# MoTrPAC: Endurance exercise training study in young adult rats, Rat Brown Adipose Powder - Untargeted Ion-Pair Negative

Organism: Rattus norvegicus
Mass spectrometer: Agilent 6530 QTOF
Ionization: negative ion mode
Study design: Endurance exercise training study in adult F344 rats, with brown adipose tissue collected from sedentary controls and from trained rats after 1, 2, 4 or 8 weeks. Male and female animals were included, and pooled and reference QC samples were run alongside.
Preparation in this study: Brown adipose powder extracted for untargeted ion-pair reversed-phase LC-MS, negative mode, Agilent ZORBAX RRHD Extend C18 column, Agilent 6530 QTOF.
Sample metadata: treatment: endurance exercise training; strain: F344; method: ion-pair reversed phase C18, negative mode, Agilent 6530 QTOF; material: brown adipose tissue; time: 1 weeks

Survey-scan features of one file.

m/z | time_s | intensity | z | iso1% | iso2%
1039.111 | 376 | 1.3e4 | 1 | 32 | 13
519.053 | 377 | 8.8e5 | 1 | 14 | 4
259.022 | 377 | 1.9e5 | 1 | 7 | 2
801.063 | 377 | 8.8e4 | 1 | 24 | 7
1061.093 | 377 | 7.7e4 | 1 | 29 | 10
541.034 | 377 | 4.1e4 | 1 | 17 | -
356.999 | 377 | 2.6e4 | 1 | 7 | -
96.970 | 377 | 1.9e4 | - | - | -
1083.074 | 377 | 1.7e4 | 1 | 30 | 11
639.011 | 377 | 1.7e4 | 1 | 17 | 7
817.031 | 377 | 1.5e4 | 1 | 22 | 10
1077.060 | 377 | 1.2e4 | 1 | 30 | 15
823.045 | 378 | 1.1e4 | 1 | 29 | 8
371.036 | 388 | 2.5e4 | 1 | 11 | 5
89.025 | 388 | 1.5e4 | 1 | 4 | -
201.038 | 388 | 1.1e4 | - | - | -
116.929 | 393 | 1.4e4 | - | - | -
217.003 | 393 | 1.3e4 | - | - | -
289.033 | 394 | 1.1e4 | - | - | -
519.053 | 396 | 1.6e5 | 1 | 17 | 5
525.072 | 396 | 3.8e4 | 1 | 9 | -
96.970 | 396 | 2.3e4 | - | - | -
801.064 | 396 | 2.1e4 | 1 | 24 | -
378.981 | 396 | 1.7e4 | 1 | 9 | -
549.063 | 396 | 1.4e4 | 1 | 14 | -
259.023 | 397 | 1.1e5 | 1 | 7 | 2
541.035 | 397 | 4.0e4 | 1 | 17 | 9
358.948 | 397 | 2.6e4 | 1 | 16 | 8
356.999 | 397 | 1.6e4 | - | - | -
265.043 | 397 | 1.2e4 | - | - | -
823.046 | 397 | 1.1e4 | 1 | 30 | 16
281.005 | 397 | 1.1e4 | - | - | -
639.011 | 397 | 1.0e4 | 1 | 20 | -
341.025 | 399 | 1.5e4 | 1 | 13 | -
485.095 | 399 | 1.4e4 | 1 | 22 | 35
509.085 | 399 | 1.0e4 | 1 | 17 | -
203.083 | 400 | 3.2e4 | 1 | 14 | 24
453.019 | 403 | 2.7e4 | - | - | -
713.048 | 403 | 1.4e4 | 1 | 21 | -
431.037 | 404 | 1.6e5 | 1 | 11 | 5
462.977 | 404 | 1.6e4 | 1 | 11 | -
819.027 | 404 | 1.2e4 | 1 | 18 | 10
625.031 | 405 | 3.4e4 | 1 | 16 | 7
797.045 | 405 | 2.3e4 | 1 | 19 | 9
270.932 | 405 | 1.8e4 | 1 | 24 | -
991.040 | 405 | 1.5e4 | 1 | 29 | 13
343.021 | 406 | 8.0e5 | 1 | 7 | 3
171.007 | 406 | 3.9e5 | 1 | 4 | 1
537.016 | 406 | 1.0e5 | 1 | 12 | 5
709.029 | 406 | 5.5e4 | 1 | 16 | 6
78.959 | 406 | 5.2e4 | - | - | -
515.034 | 406 | 3.5e4 | - | - | -
903.024 | 406 | 2.4e4 | 1 | 19 | 9
731.011 | 406 | 1.8e4 | 1 | 17 | 7
897.007 | 406 | 1.5e4 | 1 | 22 | 8
552.983 | 406 | 1.4e4 | 1 | 10 | 14
472.063 | 406 | 1.4e4 | 1 | 21 | -
440.989 | 406 | 1.4e4 | 1 | 13 | -
1091.003 | 406 | 1.2e4 | 1 | 49 | 29
724.996 | 406 | 1.2e4 | 1 | 20 | -
365.002 | 407 | 8.1e4 | 1 | 8 | 4
558.998 | 407 | 1.4e4 | 1 | 15 | 10
297.036 | 409 | 3.6e4 | 1 | 7 | -
485.015 | 409 | 1.1e4 | - | - | -
330.974 | 409 | 1.1e4 | - | - | -
103.041 | 410 | 1.2e4 | - | - | -
479.017 | 413 | 4.7e4 | - | - | -
80.904 | 413 | 2.4e4 | - | - | -
78.907 | 413 | 1.8e4 | - | - | -
300.000 | 413 | 1.2e4 | - | - | -
1000.989 | 413 | 1.1e4 | 1 | 88 | -
306.028 | 414 | 1.6e6 | 1 | 12 | 5
635.041 | 414 | 3.5e5 | 1 | 27 | 13
613.062 | 414 | 3.4e5 | 1 | 27 | 13
651.005 | 414 | 4.4e4 | 1 | 28 | 16
272.045 | 414 | 4.3e4 | 1 | 14 | -
964.053 | 414 | 3.5e4 | 1 | 42 | 27
958.037 | 414 | 3.1e4 | 1 | 39 | 26
387.939 | 414 | 3.1e4 | 1 | 15 | -
385.942 | 414 | 3.0e4 | - | - | -
607.035 | 414 | 2.9e4 | 1 | 22 | 12
668.973 | 414 | 1.7e4 | 1 | 39 | 58
976.007 | 414 | 1.3e4 | 1 | 38 | 53
473.026 | 415 | 8.9e4 | 1 | 19 | 13
405.937 | 415 | 5.0e4 | 1 | 27 | 17
403.983 | 415 | 3.6e4 | 1 | 17 | -
657.018 | 415 | 2.9e4 | 1 | 25 | 16
325.939 | 415 | 2.5e4 | 1 | 28 | -
733.001 | 415 | 1.7e4 | 1 | 31 | 24
328.006 | 416 | 9.3e4 | 1 | 15 | 6
165.991 | 416 | 4.9e4 | - | - | -
672.984 | 416 | 1.6e4 | 1 | 31 | 17
409.996 | 416 | 1.5e4 | - | - | -
495.004 | 416 | 1.3e4 | - | - | -
485.970 | 416 | 1.1e4 | - | - | -
171.007 | 419 | 1.1e4 | - | - | -
116.929 | 424 | 1.7e4 | - | - | -
422.999 | 425 | 1.1e4 | - | - | -
217.003 | 427 | 2.7e4 | - | - | -
141.017 | 427 | 1.4e4 | - | - | -
130.944 | 427 | 1.3e4 | - | - | -
146.966 | 427 | 1.2e4 | - | - | -
299.006 | 428 | 1.3e4 | 1 | 10 | -
381.009 | 428 | 1.1e4 | 1 | 15 | -
761.080 | 431 | 2.1e4 | - | - | -
834.115 | 431 | 2.0e4 | 1 | 26 | 11
601.078 | 432 | 1.9e4 | 2 | 44 | -
662.103 | 433 | 1.2e6 | 1 | 26 | 6
540.055 | 433 | 6.4e5 | 1 | 19 | 4
993.657 | 433 | 2.2e5 | 2 | 76 | -
662.604 | 433 | 6.3e4 | - | - | -
932.633 | 433 | 1.7e4 | 2 | 66 | -
762.028 | 434 | 2.1e4 | - | - | -
760.078 | 435 | 8.1e4 | - | - | -
1004.648 | 435 | 2.9e4 | 2 | 83 | -
744.104 | 436 | 4.8e4 | 1 | 26 | 8
684.084 | 436 | 3.9e4 | 1 | 25 | 9
725.097 | 436 | 2.2e4 | 1 | 29 | -
562.036 | 436 | 1.9e4 | 1 | 19 | 6
644.039 | 436 | 1.3e4 | 1 | 28 | 8
612.069 | 436 | 1.2e4 | 2 | 62 | -
720.054 | 436 | 1.1e4 | 1 | 28 | 37
1015.639 | 436 | 1.1e4 | 2 | 68 | -
747.079 | 437 | 1.2e4 | 1 | 29 | 11
982.992 | 440 | 3.7e5 | 1 | 20 | 4
980.017 | 440 | 2.8e5 | 1 | 22 | 5
1051.946 | 440 | 2.2e4 | 1 | 32 | 12
1037.930 | 440 | 1.5e4 | 1 | 28 | -
322.045 | 442 | 2.3e4 | 1 | 11 | -
146.966 | 443 | 2.7e4 | - | - | -
350.110 | 452 | 1.3e4 | 1 | 15 | -
87.010 | 453 | 1.4e4 | - | - | -
229.012 | 453 | 1.2e4 | - | - | -
130.945 | 457 | 2.3e4 | - | - | -
116.929 | 457 | 1.7e4 | 1 | 13 | -
214.182 | 457 | 1.7e4 | 1 | 15 | -
59.015 | 458 | 1.4e4 | - | - | -
217.004 | 459 | 3.3e4 | 1 | 8 | -
381.010 | 461 | 1.7e4 | - | - | -
234.977 | 461 | 1.3e4 | - | - | -
141.017 | 462 | 2.1e4 | 1 | 8 | -
299.007 | 462 | 1.9e4 | 1 | 14 | 6
423.000 | 462 | 1.4e4 | - | - | -
303.033 | 463 | 4.8e4 | 1 | 11 | -
325.016 | 463 | 3.7e4 | 1 | 12 | 13
378.099 | 463 | 2.4e4 | 1 | 22 | 7
505.001 | 463 | 1.1e4 | - | - | -
340.995 | 464 | 1.1e4 | - | - | -
146.967 | 465 | 2.5e4 | - | - | -
61.989 | 468 | 1.5e4 | - | - | -
493.027 | 474 | 2.7e4 | 1 | 13 | 8
323.029 | 475 | 2.2e5 | 1 | 12 | 3
647.064 | 475 | 1.1e5 | 1 | 21 | 6
408.006 | 475 | 4.2e4 | 1 | 12 | -
345.010 | 475 | 2.2e4 | 1 | 11 | -
669.046 | 475 | 2.1e4 | 1 | 19 | -
971.100 | 475 | 1.4e4 | 1 | 30 | -
671.029 | 481 | 1.8e4 | - | - | -
347.016 | 482 | 2.6e5 | 1 | 13 | 2
695.039 | 482 | 1.2e5 | 1 | 27 | -
1058.071 | 482 | 2.9e4 | - | - | -
431.987 | 482 | 1.9e4 | 1 | 15 | -
1043.061 | 482 | 1.8e4 | - | - | -
982.922 | 482 | 1.7e4 | - | - | -
1080.051 | 482 | 1.6e4 | - | - | -
717.018 | 482 | 1.6e4 | 1 | 24 | -
1065.042 | 482 | 1.1e4 | - | - | -
362.025 | 483 | 1.2e5 | 1 | 13 | -
710.048 | 483 | 9.9e4 | 1 | 24 | 6
725.058 | 483 | 2.2e4 | 1 | 28 | -
348.061 | 483 | 2.1e4 | - | - | -
732.028 | 483 | 1.7e4 | - | - | -
410.007 | 483 | 1.5e4 | - | - | -
61.985 | 483 | 1.2e4 | - | - | -
982.991 | 489 | 1.8e4 | - | - | -
146.966 | 496 | 1.7e4 | - | - | -
800.078 | 511 | 1.3e4 | - | - | -
428.059 | 512 | 5.3e4 | 1 | 17 | 4
1084.146 | 512 | 2.5e4 | 1 | 42 | 14
708.137 | 512 | 1.5e4 | - | - | -
1078.133 | 512 | 1.4e4 | 1 | 41 | 19
346.056 | 513 | 1.3e6 | 1 | 13 | 2
693.120 | 513 | 1.1e6 | 1 | 26 | 6
1040.183 | 513 | 4.0e5 | 1 | 38 | 11
1062.164 | 513 | 9.6e4 | 1 | 39 | 12
715.101 | 513 | 9.0e4 | 1 | 27 | 7
565.166 | 513 | 7.4e4 | 1 | 25 | 6
431.033 | 513 | 7.3e4 | 1 | 13 | 3
445.981 | 513 | 7.0e4 | 1 | 23 | 6
409.051 | 513 | 4.8e4 | 1 | 14 | -
218.103 | 513 | 3.8e4 | 1 | 12 | -
281.099 | 513 | 2.4e4 | 1 | 18 | -
444.030 | 513 | 1.5e4 | 1 | 15 | -
437.214 | 513 | 1.4e4 | 1 | 28 | -
61.989 | 514 | 2.4e4 | - | - | -
318.028 | 514 | 1.9e4 | 1 | 21 | -
303.081 | 514 | 1.2e4 | 1 | 14 | -
309.113 | 519 | 2.7e4 | 1 | 12 | 6
146.966 | 539 | 1.6e4 | - | - | -
655.108 | 542 | 1.9e4 | 1 | 27 | -
